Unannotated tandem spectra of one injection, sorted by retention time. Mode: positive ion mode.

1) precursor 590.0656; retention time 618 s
1) 99.0811|3
2) 115.0746|3
3) 117.0922|4
4) 154.0566|3
5) 155.0806|4
6) 174.0719|15
7) 175.0717|6
8) 203.0929|12
9) 204.0928|5
10) 209.0325|5
11) 232.1154|10
12) 233.1120|3
13) 233.1756|2
14) 247.0485|7
15) 249.0638|10
16) 251.0581|4
17) 261.1353|4
18) 305.1737|6
19) 307.1009|5
20) 331.2116|3
21) 333.2047|3
22) 365.1443|4
23) 389.2512|6
24) 409.2696|3
25) 423.1928|3
26) 438.2825|3
27) 447.2946|9
28) 448.2954|3
29) 467.3077|3
30) 481.2280|4
31) 505.3388|6
32) 539.2734|3
33) 563.3805|6
34) 590.0659|100

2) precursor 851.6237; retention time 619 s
1) 87.0450|36
2) 97.0676|5
3) 99.0811|38
4) 101.0942|9
5) 108.0859|58
6) 115.0762|58
7) 116.0789|6
8) 117.0912|100
9) 133.0905|4
10) 137.1068|40
11) 157.1224|41
12) 158.1273|5
13) 159.1395|11
14) 166.1279|19
15) 173.1175|9
16) 175.1335|95
17) 176.1362|9
18) 195.1459|5
19) 203.1248|5
20) 204.1530|9
21) 215.1666|10
22) 231.1608|5
23) 233.1752|55
24) 234.1780|6
25) 251.1859|6
26) 273.2077|4
27) 291.2189|15
28) 309.2238|9
29) 367.2706|19
30) 417.2478|7
31) 425.3165|11
32) 475.2893|9
33) 476.2922|4
34) 483.3471|7
35) 533.3344|5
36) 591.3690|5

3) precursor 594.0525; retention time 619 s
1) 99.0798|9
2) 154.0551|8
3) 174.0725|47
4) 175.0715|10
5) 183.0757|8
6) 189.0055|9
7) 203.0942|55
8) 204.0948|11
9) 207.0156|10
10) 209.0302|15
11) 211.0269|14
12) 232.1123|24
13) 233.1137|8
14) 247.0495|22
15) 249.0630|34
16) 251.0579|10
17) 261.1366|13
18) 262.1321|8
19) 305.0905|11
20) 307.1050|22
21) 347.1330|8
22) 365.1457|15
23) 389.2547|9
24) 423.1888|21
25) 425.1852|11
26) 447.2974|9
27) 481.2282|16
28) 505.3322|34
29) 539.2719|18
30) 563.3752|20
31) 564.3767|10
32) 590.0669|7
33) 590.4018|34
34) 590.7361|100
35) 591.0651|59
36) 591.4006|24

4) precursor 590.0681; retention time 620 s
1) 117.0908|5
2) 142.0725|3
3) 154.0582|3
4) 155.0779|6
5) 174.0751|11
6) 175.0720|7
7) 175.1349|4
8) 203.0938|11
9) 204.0910|7
10) 209.0304|5
11) 211.0292|3
12) 232.1148|10
13) 233.1121|7
14) 247.0483|4
15) 249.0640|8
16) 261.1361|7
17) 305.0880|3
18) 305.1713|4
19) 308.1135|3
20) 313.2009|4
21) 331.2118|4
22) 365.1464|7
23) 367.1442|3
24) 389.2504|8
25) 423.1913|3
26) 438.2919|3
27) 447.2891|8
28) 467.8100|4
29) 481.2310|5
30) 505.3336|10
31) 539.2802|4
32) 563.3801|7
33) 564.3911|4
34) 587.4355|4
35) 588.5536|3
36) 590.0661|100

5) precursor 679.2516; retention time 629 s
1) 243.0951|1
2) 337.1065|49
3) 338.1075|10
4) 339.1132|2
5) 365.0711|2
6) 365.1371|100
7) 366.1390|27
8) 367.1427|3
9) 677.4263|1
10) 677.5318|4

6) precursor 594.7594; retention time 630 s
1) 79.0670|9
2) 81.0317|13
3) 81.0735|8
4) 87.0449|46
5) 99.0806|36
6) 108.0868|100
7) 115.0766|50
8) 117.0915|65
9) 118.0948|12
10) 137.1080|38
11) 157.1232|46
12) 159.1366|10
13) 166.1283|28
14) 175.1331|52
15) 177.1207|10
16) 186.1261|13
17) 195.1514|19
18) 197.1207|7
19) 215.1627|9
20) 233.1761|23
21) 291.2146|10
22) 313.1966|10
23) 315.1592|8
24) 331.2128|11
25) 371.2397|11
26) 389.2514|35
27) 429.2832|9
28) 445.2796|8
29) 447.2913|35
30) 448.3039|11
31) 503.3184|10
32) 505.3341|37
33) 506.3488|10
34) 563.3755|40
35) 564.3741|11
36) 591.4592|7

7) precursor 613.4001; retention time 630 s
1) 99.0814|8
2) 155.0795|10
3) 174.0727|48
4) 175.0714|18
5) 203.0935|32
6) 204.0912|12
7) 209.0316|15
8) 232.1147|26
9) 233.1118|15
10) 247.0481|22
11) 249.0623|39
12) 251.0605|12
13) 261.1340|25
14) 262.1348|9
15) 290.1552|11
16) 305.0927|10
17) 307.1059|36
18) 329.2083|9
19) 347.1370|11
20) 365.1471|27
21) 367.1409|8
22) 389.2514|10
23) 423.1891|21
24) 425.1887|8
25) 447.2888|17
26) 481.2304|20
27) 483.2269|9
28) 505.3382|21
29) 539.2725|17
30) 541.2692|10
31) 563.3707|15
32) 597.3168|16
33) 609.7493|47
34) 610.0828|100
35) 610.4150|58
36) 610.7557|23

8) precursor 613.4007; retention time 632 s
1) 117.0902|9
2) 174.0725|29
3) 175.0695|11
4) 191.0222|8
5) 203.0928|26
6) 204.0915|11
7) 207.0193|10
8) 209.0320|17
9) 232.1151|30
10) 233.1127|10
11) 247.0495|19
12) 249.0640|32
13) 251.0578|12
14) 261.1346|16
15) 290.1529|7
16) 305.0910|17
17) 307.1038|26
18) 309.0984|7
19) 347.1365|7
20) 363.1337|7
21) 365.1497|21
22) 389.2487|12
23) 423.1869|18
24) 447.2950|19
25) 481.2284|13
26) 483.2230|8
27) 505.3376|14
28) 539.2686|20
29) 563.3777|22
30) 564.3754|9
31) 597.3143|12
32) 609.4157|7
33) 609.7491|48
34) 610.0828|100
35) 610.4172|55
36) 610.7477|10

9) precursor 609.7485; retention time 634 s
1) 99.0813|4
2) 117.0916|5
3) 155.0780|4
4) 174.0742|9
5) 175.0715|5
6) 175.1327|4
7) 203.0935|10
8) 209.0302|3
9) 232.1142|10
10) 247.0460|4
11) 249.0642|6
12) 251.0590|4
13) 261.1357|3
14) 262.1345|3
15) 268.2988|4
16) 307.1005|4
17) 313.2029|3
18) 331.2086|4
19) 342.2219|3
20) 351.2267|3
21) 365.1497|3
22) 367.1421|3
23) 371.2413|3
24) 389.2531|8
25) 409.2650|6
26) 423.1906|4
27) 438.2922|5
28) 447.2931|10
29) 467.3161|3
30) 481.2336|3
31) 505.3337|10
32) 506.3401|3
33) 525.3533|3
34) 539.2759|3
35) 563.3774|9
36) 609.7505|100

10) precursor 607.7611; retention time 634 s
1) 115.0758|20
2) 117.0907|27
3) 174.0747|24
4) 175.1326|15
5) 203.0935|58
6) 204.0920|17
7) 232.1144|40
8) 233.1137|14
9) 233.1778|17
10) 247.0462|14
11) 249.0574|15
12) 261.1326|15
13) 307.1026|16
14) 313.2029|14
15) 323.2544|35
16) 331.2078|24
17) 371.2404|19
18) 380.2480|20
19) 389.2525|21
20) 409.2715|32
21) 409.7664|14
22) 438.2879|26
23) 447.2902|42
24) 448.2928|14
25) 467.3104|23
26) 496.3257|26
27) 505.3352|37
28) 506.3338|15
29) 563.3752|39
30) 590.6259|15
31) 605.4258|20
32) 605.5130|100

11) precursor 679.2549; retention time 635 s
1) 243.0989|1
2) 337.1048|52
3) 338.1082|10
4) 339.1129|1
5) 364.9117|1
6) 365.0329|1
7) 365.1362|100
8) 366.1390|21
9) 367.1414|3
10) 677.4435|2
11) 677.4846|2
12) 677.5312|3

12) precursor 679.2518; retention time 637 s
1) 337.1048|43
2) 338.1080|10
3) 339.1116|1
4) 365.1368|100
5) 366.1406|18
6) 367.1418|2
7) 677.5311|3

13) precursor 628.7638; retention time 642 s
1) 117.0916|6
2) 155.0809|5
3) 174.0711|9
4) 175.1333|5
5) 203.0941|10
6) 209.0334|4
7) 232.1138|10
8) 247.0449|5
9) 249.0615|5
10) 261.1343|4
11) 307.1003|4
12) 313.2006|4
13) 317.1722|18
14) 331.2099|3
15) 351.2256|4
16) 365.1439|3
17) 371.2412|4
18) 380.2477|6
19) 389.2531|8
20) 409.2704|5
21) 423.1926|3
22) 445.2810|3
23) 447.2928|10
24) 467.3096|6
25) 467.8145|3
26) 496.3314|4
27) 496.8256|3
28) 505.3313|9
29) 539.2701|5
30) 563.3743|10
31) 597.3159|3
32) 621.4188|10
33) 622.4229|4
34) 625.5028|12
35) 626.5079|8
36) 628.7628|100

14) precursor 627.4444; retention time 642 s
1) 99.0823|12
2) 115.0758|15
3) 117.0922|31
4) 155.0795|18
5) 174.0732|42
6) 175.0689|15
7) 175.1325|20
8) 186.1261|17
9) 203.0949|30
10) 204.0918|17
11) 232.1134|32
12) 233.1102|13
13) 233.1766|17
14) 249.0610|27
15) 261.1320|18
16) 290.1549|13
17) 317.1731|61
18) 331.2093|17
19) 351.2302|15
20) 365.1491|13
21) 371.2398|19
22) 380.2469|20
23) 380.7477|13
24) 389.2507|36
25) 409.2706|14
26) 409.7722|11
27) 438.2917|29
28) 447.2928|53
29) 467.3072|21
30) 496.3342|16
31) 505.3338|41
32) 563.3779|24
33) 621.4202|34
34) 622.4199|13
35) 624.0320|56
36) 625.5015|100

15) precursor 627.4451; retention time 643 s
1) 99.0809|22
2) 117.0916|46
3) 155.0784|33
4) 157.1193|18
5) 174.0728|55
6) 175.0712|25
7) 175.1328|30
8) 186.1267|18
9) 203.0927|55
10) 204.0909|22
11) 232.1141|50
12) 233.1737|21
13) 249.0650|31
14) 261.1342|27
15) 290.1577|19
16) 307.1059|21
17) 317.1714|72
18) 331.2073|17
19) 351.2240|23
20) 371.2410|21
21) 380.2436|37
22) 389.2526|74
23) 409.2684|50
24) 409.7747|21
25) 438.2882|48
26) 447.2933|77
27) 448.2962|23
28) 467.3129|36
29) 496.3322|26
30) 505.3357|72
31) 563.3759|68
32) 564.3832|21
33) 621.4183|54
34) 622.4234|18
35) 624.0352|66
36) 625.5016|100

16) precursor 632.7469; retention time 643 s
1) 117.0891|5
2) 155.0796|9
3) 174.0728|24
4) 175.0711|8
5) 191.0219|5
6) 203.0931|16
7) 209.0328|6
8) 211.0274|7
9) 232.1144|17
10) 247.0498|9
11) 249.0622|18
12) 251.0587|6
13) 261.1361|13
14) 264.2685|13
15) 290.1610|5
16) 307.1078|14
17) 309.1010|8
18) 317.1704|11
19) 365.1478|10
20) 389.2506|7
21) 423.1900|11
22) 425.1846|5
23) 447.2909|11
24) 481.2314|8
25) 505.3342|14
26) 539.2743|8
27) 563.3788|10
28) 597.3156|9
29) 621.4183|17
30) 628.7599|7
31) 629.0944|63
32) 629.4311|100
33) 629.7668|60
34) 630.1005|14
35) 630.4308|10
36) 630.4720|6

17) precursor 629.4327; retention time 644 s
1) 117.0922|9
2) 155.0781|6
3) 157.1027|4
4) 174.0720|10
5) 175.0702|7
6) 175.1326|8
7) 186.1248|6
8) 203.0936|12
9) 209.0310|6
10) 232.1151|10
11) 233.1118|4
12) 249.0627|9
13) 261.1347|7
14) 307.1016|6
15) 313.2001|6
16) 317.1731|8
17) 331.2102|6
18) 351.2229|5
19) 365.1484|6
20) 380.2482|8
21) 389.2518|14
22) 409.2681|5
23) 423.1875|5
24) 438.2897|8
25) 438.7875|5
26) 447.2939|17
27) 467.3099|10
28) 467.8112|4
29) 496.3331|6
30) 505.3362|15
31) 525.3501|6
32) 563.3778|12
33) 621.4208|14
34) 622.4261|5
35) 626.5093|6
36) 629.4309|100

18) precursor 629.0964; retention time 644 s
1) 117.0918|7
2) 157.1037|4
3) 174.0723|7
4) 175.0711|3
5) 175.1333|5
6) 203.0931|7
7) 209.0329|4
8) 232.1161|7
9) 233.1765|3
10) 247.0468|4
11) 249.0601|4
12) 261.1347|5
13) 307.1041|3
14) 313.1992|4
15) 317.1731|3
16) 331.2088|4
17) 371.2404|3
18) 380.2491|5
19) 389.2520|9
20) 409.2702|5
21) 423.1932|3
22) 429.2800|3
23) 438.2870|7
24) 447.2936|12
25) 467.3112|6
26) 467.8098|3
27) 496.3263|5
28) 505.3355|11
29) 506.3405|3
30) 563.3787|11
31) 597.3166|3
32) 621.4167|8
33) 622.4259|3
34) 625.5017|5
35) 626.5035|4
36) 629.0953|100

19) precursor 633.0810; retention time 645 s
1) 117.0910|12
2) 155.0796|18
3) 174.0723|57
4) 175.0688|21
5) 183.0769|13
6) 203.0929|41
7) 204.0923|14
8) 209.0322|26
9) 232.1151|32
10) 247.0490|30
11) 249.0607|40
12) 251.0602|12
13) 261.1342|24
14) 262.1330|13
15) 264.2731|25
16) 290.1567|18
17) 305.0919|17
18) 307.1057|33
19) 309.1001|18
20) 319.1875|18
21) 347.1392|15
22) 365.1474|24
23) 389.2505|14
24) 423.1898|18
25) 447.2905|19
26) 481.2293|19
27) 505.3369|23
28) 539.2743|16
29) 563.3754|23
30) 597.3129|20
31) 621.4164|28
32) 629.0979|21
33) 629.4293|79
34) 629.7653|100
35) 630.0984|43
36) 630.4289|13

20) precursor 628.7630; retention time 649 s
1) 117.0925|9
2) 155.0785|5
3) 174.0735|9
4) 175.0712|4
5) 175.1345|5
6) 186.1234|4
7) 203.0934|7
8) 204.0914|4
9) 209.0289|5
10) 232.1155|9
11) 233.1145|4
12) 233.1746|3
13) 247.0475|5
14) 249.0630|5
15) 261.1378|5
16) 307.1029|4
17) 319.1865|9
18) 331.2096|4
19) 365.1462|4
20) 371.2383|3
21) 380.2457|4
22) 389.2513|11
23) 409.2703|5
24) 438.2923|6
25) 438.7902|4
26) 447.2900|11
27) 448.2993|4
28) 467.3094|3
29) 467.8090|3
30) 505.3359|10
31) 539.2697|3
32) 563.3806|10
33) 621.4167|12
34) 622.4209|4
35) 626.5034|4
36) 628.7610|100

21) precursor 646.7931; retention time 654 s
1) 87.0454|18
2) 117.0920|34
3) 155.0779|10
4) 157.1217|12
5) 174.0712|12
6) 175.0681|9
7) 175.1340|15
8) 186.1254|15
9) 203.0930|11
10) 232.1144|22
11) 233.1103|9
12) 313.2009|14
13) 331.2099|17
14) 337.1053|100
15) 351.2261|9
16) 371.2403|14
17) 380.2458|32
18) 380.7490|9
19) 389.2521|45
20) 409.2700|22
21) 438.2881|20
22) 438.7975|14
23) 447.2942|48
24) 448.2963|13
25) 467.3078|14
26) 467.8097|11
27) 496.3264|18
28) 505.3417|34
29) 506.3354|12
30) 554.3663|9
31) 563.3787|22
32) 564.3806|11
33) 621.4138|32

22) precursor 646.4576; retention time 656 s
1) 115.0759|33
2) 117.0919|58
3) 157.1231|24
4) 174.0727|37
5) 175.1332|36
6) 186.1259|22
7) 203.0932|29
8) 232.1160|34
9) 233.1758|33
10) 249.0651|24
11) 261.1349|30
12) 313.1967|23
13) 337.1063|89
14) 342.2209|20
15) 351.2222|21
16) 371.2469|20
17) 380.2516|38
18) 380.7498|21
19) 389.2502|100
20) 390.2599|26
21) 409.2709|51
22) 438.2904|66
23) 438.7903|25
24) 447.2950|95
25) 448.2931|28
26) 467.3061|56
27) 496.3329|39
28) 496.8356|25
29) 503.3212|22
30) 505.3347|81
31) 506.3444|25
32) 525.3563|40
33) 563.3760|82
34) 564.3844|25
35) 621.4181|77
36) 622.4294|30

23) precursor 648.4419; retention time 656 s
1) 117.0921|9
2) 174.0728|6
3) 175.0712|3
4) 175.1329|5
5) 186.1268|2
6) 203.0929|5
7) 232.1152|5
8) 233.1763|3
9) 249.0640|3
10) 261.1364|4
11) 307.1057|3
12) 313.1959|4
13) 331.2079|3
14) 337.1062|28
15) 338.1095|3
16) 351.2278|3
17) 380.2481|4
18) 389.2536|10
19) 390.2560|3
20) 409.2676|8
21) 409.7707|3
22) 423.1878|3
23) 438.2896|8
24) 438.7949|3
25) 445.2781|3
26) 447.2935|15
27) 467.3094|6
28) 467.8110|3
29) 496.3286|7
30) 496.8342|3
31) 505.3348|9
32) 525.3549|3
33) 563.3798|10
34) 621.4191|10
35) 622.4230|3
36) 648.4449|100

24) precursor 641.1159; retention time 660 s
1) 99.0809|25
2) 108.0861|26
3) 115.0761|31
4) 117.0916|100
5) 157.1034|29
6) 157.1227|26
7) 174.0721|18
8) 175.1333|71
9) 186.1261|28
10) 203.0923|21
11) 233.1747|35
12) 313.1982|22
13) 331.2108|28
14) 351.2239|34
15) 371.2387|33
16) 380.2467|40
17) 380.7465|19
18) 389.2511|100
19) 409.2698|65
20) 409.7676|28
21) 429.2795|18
22) 438.2901|51
23) 438.7912|34
24) 447.2938|91
25) 448.2953|23
26) 467.3094|63
27) 467.8116|36
28) 496.3336|29
29) 496.8340|23
30) 505.3390|80
31) 506.3403|24
32) 525.3494|20
33) 563.3760|63
34) 564.3804|17
35) 583.3940|16
36) 621.4179|71

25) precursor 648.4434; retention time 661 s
1) 117.0907|9
2) 174.0733|7
3) 175.1337|4
4) 186.1252|4
5) 203.0924|6
6) 209.0326|3
7) 232.1156|5
8) 233.1123|4
9) 247.0478|3
10) 249.0638|5
11) 261.1349|3
12) 307.1053|5
13) 313.2012|5
14) 331.2099|3
15) 337.1051|22
16) 338.1065|4
17) 380.2459|7
18) 389.2532|9
19) 409.2666|7
20) 409.7731|5
21) 429.2849|3
22) 438.2868|7
23) 447.2949|13
24) 467.3101|5
25) 467.8104|3
26) 481.2298|3
27) 496.3312|4
28) 505.3349|10
29) 506.3416|3
30) 525.3514|5
31) 539.2706|5
32) 563.3765|9
33) 564.3843|3
34) 621.4180|11
35) 622.4190|4
36) 648.4434|100

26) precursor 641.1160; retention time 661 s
1) 115.0751|27
2) 117.0913|71
3) 157.1049|17
4) 157.1238|25
5) 175.1337|43
6) 186.1255|31
7) 215.1453|19
8) 233.1743|39
9) 313.1992|28
10) 331.2116|28
11) 342.2202|19
12) 351.2236|24
13) 371.2446|41
14) 380.2452|54
15) 380.7501|23
16) 389.2505|71
17) 409.2669|53
18) 409.7714|18
19) 429.2824|20
20) 438.2896|51
21) 438.7937|32
22) 447.2965|100
23) 448.3004|30
24) 467.3082|40
25) 467.8128|25
26) 496.3285|34
27) 496.8319|22
28) 497.3355|17
29) 505.3370|65
30) 506.3407|19
31) 525.3546|27
32) 554.3720|16
33) 563.3786|43
34) 583.3872|17
35) 621.4204|44
36) 622.4229|17

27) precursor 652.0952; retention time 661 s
1) 99.0827|4
2) 117.0919|4
3) 155.0801|5
4) 174.0734|20
5) 175.0718|5
6) 203.0934|15
7) 204.0911|4
8) 209.0312|4
9) 232.1155|13
10) 233.1110|5
11) 247.0473|6
12) 249.0622|11
13) 261.1344|8
14) 262.1333|5
15) 290.1573|5
16) 305.0904|5
17) 307.1042|10
18) 337.1054|55
19) 338.1089|11
20) 347.1397|5
21) 365.1462|11
22) 389.2534|5
23) 423.1892|8
24) 447.2914|7
25) 481.2290|4
26) 505.3363|9
27) 539.2767|8
28) 563.3774|12
29) 597.3095|5
30) 621.4146|11
31) 648.1103|5
32) 648.4445|91
33) 648.7783|100
34) 649.1128|55
35) 649.4501|16
36) 649.7792|6

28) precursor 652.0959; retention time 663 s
1) 99.0820|4
2) 117.0927|4
3) 155.0792|7
4) 174.0729|16
5) 175.0695|8
6) 203.0933|14
7) 204.0948|6
8) 209.0319|9
9) 232.1132|8
10) 247.0490|7
11) 249.0658|11
12) 251.0541|5
13) 261.1357|10
14) 289.0978|5
15) 290.1577|4
16) 305.0891|5
17) 307.1042|7
18) 337.1050|68
19) 338.1102|13
20) 365.1455|8
21) 389.2502|4
22) 423.1919|8
23) 447.2924|8
24) 481.2305|9
25) 505.3308|8
26) 539.2704|10
27) 563.3785|10
28) 597.3178|7
29) 621.4197|15
30) 622.4242|4
31) 648.1180|5
32) 648.4432|84
33) 648.7787|100
34) 649.1130|66
35) 649.4476|19
36) 649.7804|5

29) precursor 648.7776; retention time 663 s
1) 115.0748|4
2) 117.0913|12
3) 157.1044|4
4) 174.0734|8
5) 175.1335|6
6) 186.1244|6
7) 203.0950|9
8) 209.0314|5
9) 232.1153|7
10) 233.1154|4
11) 247.0459|4
12) 249.0641|5
13) 261.1360|5
14) 307.1062|4
15) 313.1996|6
16) 331.2099|5
17) 337.1048|31
18) 351.2252|8
19) 365.1486|4
20) 371.2405|6
21) 380.2474|11
22) 389.2509|13
23) 409.2677|9
24) 438.2940|11
25) 447.2937|17
26) 448.2967|5
27) 467.3105|10
28) 467.8127|6
29) 481.2298|5
30) 496.3321|9
31) 505.3348|12
32) 525.3502|6
33) 563.3779|16
34) 621.4187|14
35) 622.4243|6
36) 648.7781|100

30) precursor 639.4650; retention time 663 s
1) 108.0868|18
2) 115.0752|28
3) 117.0913|57
4) 157.1224|27
5) 175.1338|53
6) 233.1731|26
7) 313.2010|33
8) 325.2026|18
9) 331.2038|18
10) 337.1084|20
11) 351.2298|30
12) 351.7319|19
13) 371.2443|22
14) 380.2493|44
15) 389.2502|71
16) 390.2543|20
17) 409.2663|48
18) 409.7690|29
19) 429.2813|19
20) 438.2899|41
21) 438.7931|20
22) 447.2949|100
23) 448.2961|24
24) 467.3109|79
25) 467.8134|32
26) 496.3329|36
27) 496.8326|18
28) 503.3195|16
29) 505.3356|58
30) 506.3397|16
31) 525.3533|22
32) 525.8548|24
33) 554.3664|20
34) 563.3750|51
35) 621.4218|35
36) 622.4211|18

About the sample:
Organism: Homo sapiens
Mass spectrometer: maXis
Preparation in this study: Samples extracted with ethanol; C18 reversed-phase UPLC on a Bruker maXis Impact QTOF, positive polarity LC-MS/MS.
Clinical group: healthy late preterm infant
Method: C18 RP-UPLC maXis Impact positive mode
Material: feces
